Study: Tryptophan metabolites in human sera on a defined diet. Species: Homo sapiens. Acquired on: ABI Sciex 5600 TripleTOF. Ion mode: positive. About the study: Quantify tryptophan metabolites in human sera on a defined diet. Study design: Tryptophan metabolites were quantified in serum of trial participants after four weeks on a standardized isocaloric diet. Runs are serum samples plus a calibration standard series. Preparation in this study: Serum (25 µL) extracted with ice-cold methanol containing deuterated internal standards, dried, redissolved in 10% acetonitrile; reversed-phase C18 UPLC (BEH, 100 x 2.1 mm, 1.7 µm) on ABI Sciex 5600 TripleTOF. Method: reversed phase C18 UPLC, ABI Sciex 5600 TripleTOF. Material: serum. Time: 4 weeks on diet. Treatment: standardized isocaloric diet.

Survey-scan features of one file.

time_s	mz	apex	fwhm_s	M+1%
37	82.019	8.4e2	7	-
39	110.018	2.5e3	9	-
39	145.047	7.0e2	9	-
42	272.974	1.8e3	9	-
42	130.098	1.5e3	14	-
42	147.126	1.2e3	14	-
44	175.136	5.1e3	23	-
44	170.109	8.0e2	23	-
44	355.097	6.7e2	16	-
46	104.115	1.9e3	18	-
48	294.972	2.9e3	14	5
48	327.088	1.6e3	14	11
51	226.975	5.7e4	11	-
51	430.963	4.7e4	11	5
51	158.979	3.0e4	14	-
51	362.967	2.5e4	11	-
51	90.984	1.1e4	14	-
51	446.940	4.4e3	11	10
53	498.959	2.7e4	11	12
53	378.943	3.1e3	11	-
58	203.073	6.6e4	7	12
58	140.081	1.1e4	7	-
58	162.128	7.5e3	7	8
58	147.090	5.6e3	7	-
58	114.076	2.1e3	11	-
58	129.078	1.4e3	11	-
60	118.096	1.4e4	16	-
60	116.080	7.5e3	7	-
60	61.043	5.6e3	9	-
60	276.149	4.7e3	7	20
60	166.100	4.0e3	11	-
60	70.070	1.7e3	9	-
60	294.036	1.7e3	9	-
60	223.116	1.3e3	7	-
60	246.104	1.2e3	7	-
60	370.115	1.1e3	7	-
62	72.085	8.5e3	7	-
62	229.179	2.7e3	14	14
65	187.077	7.0e2	11	-
67	54.012	7.1e3	9	-
